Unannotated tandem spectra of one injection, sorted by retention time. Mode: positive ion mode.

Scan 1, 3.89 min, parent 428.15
|m/z|intensidad|
|:---|:---|
|329.1071|52|
|329.1348|56|
|347.1117|91|
|347.1501|70|
|365.1212|74|
|375.1014|62|
|375.1472|68|
|393.1106|100|
|393.1642|79|
|411.1227|71|

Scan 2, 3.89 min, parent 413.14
|m/z|intensidad|
|:---|:---|
|245.1171|41|
|315.1221|66|
|333.1332|79|
|349.1286|43|
|351.1042|36|
|351.1457|41|
|361.1281|80|
|379.0944|50|
|379.1409|100|
|397.1559|40|

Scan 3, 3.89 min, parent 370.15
|m/z|intensidad|
|:---|:---|
|201.0914|39|
|215.1069|42|
|289.1072|69|
|289.1428|42|
|307.1177|78|
|317.1012|48|
|317.1385|42|
|335.1121|100|
|335.1491|65|
|353.1217|86|

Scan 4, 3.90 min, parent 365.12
|m/z|intensidad|
|:---|:---|
|227.1078|18|
|273.1127|20|
|301.1074|24|
|301.1436|22|
|319.1201|23|
|347.1127|31|
|347.1572|28|
|348.1078|20|
|348.1457|39|
|365.1228|100|

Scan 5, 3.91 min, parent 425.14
|m/z|intensidad|
|:---|:---|
|299.1276|46|
|327.1225|45|
|345.1333|64|
|361.1291|61|
|363.1455|41|
|373.1286|62|
|391.1422|94|
|407.1299|50|
|409.1528|56|
|425.1389|100|

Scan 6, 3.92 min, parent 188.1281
|m/z|intensidad|
|:---|:---|
|83.0857|16|
|97.1012|29|
|107.0855|35|
|114.0914|59|
|124.1121|15|
|125.0961|46|
|135.0804|27|
|142.1227|22|
|153.0911|23|
|170.1176|100|

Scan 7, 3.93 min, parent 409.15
|m/z|intensidad|
|:---|:---|
|211.1116|21|
|327.1218|19|
|329.1377|20|
|345.1356|26|
|373.1281|25|
|375.1458|30|
|391.1437|38|
|392.1339|40|
|393.1633|23|
|409.1494|100|

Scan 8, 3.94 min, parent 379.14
|m/z|intensidad|
|:---|:---|
|269.1176|21|
|315.1230|21|
|316.1208|18|
|333.1363|24|
|343.1194|19|
|361.1322|38|
|362.1218|35|
|362.1661|27|
|363.1482|17|
|379.1390|100|

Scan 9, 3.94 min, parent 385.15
|m/z|intensidad|
|:---|:---|
|89.0598|86|
|103.0755|100|
|133.0859|66|
|287.1273|51|
|305.1382|55|
|333.1335|68|
|340.2595|50|
|341.2180|69|
|351.1072|71|
|351.1444|79|

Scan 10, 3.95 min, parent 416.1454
|m/z|intensidad|
|:---|:---|
|99.0440|72|
|289.1070|58|
|317.1012|62|
|317.1388|68|
|335.1127|86|
|353.1239|69|
|363.1054|71|
|363.1471|78|
|381.1135|100|
|381.1625|66|

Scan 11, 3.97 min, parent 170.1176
|m/z|intensidad|
|:---|:---|
|79.0544|39|
|83.0857|65|
|97.1012|89|
|107.0855|88|
|111.0804|27|
|124.1120|42|
|125.0961|100|
|135.0803|36|
|142.1226|26|
|170.1175|62|

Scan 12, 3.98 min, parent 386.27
|m/z|intensidad|
|:---|:---|
|89.0598|81|
|103.0755|100|
|133.0859|76|
|305.1015|75|
|305.1376|72|
|323.1122|68|
|333.1331|80|
|341.2173|63|
|351.1071|78|
|351.1445|98|

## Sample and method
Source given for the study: environmental samples
Instrument: Q Exactive
Preparation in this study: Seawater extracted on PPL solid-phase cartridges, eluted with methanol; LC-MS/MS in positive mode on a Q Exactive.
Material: seawater dissolved organic matter
Method: positive mode
Extract: PPL solid-phase extraction
Title: Marine DOM Hawaii K-Bay Survey
Keywords: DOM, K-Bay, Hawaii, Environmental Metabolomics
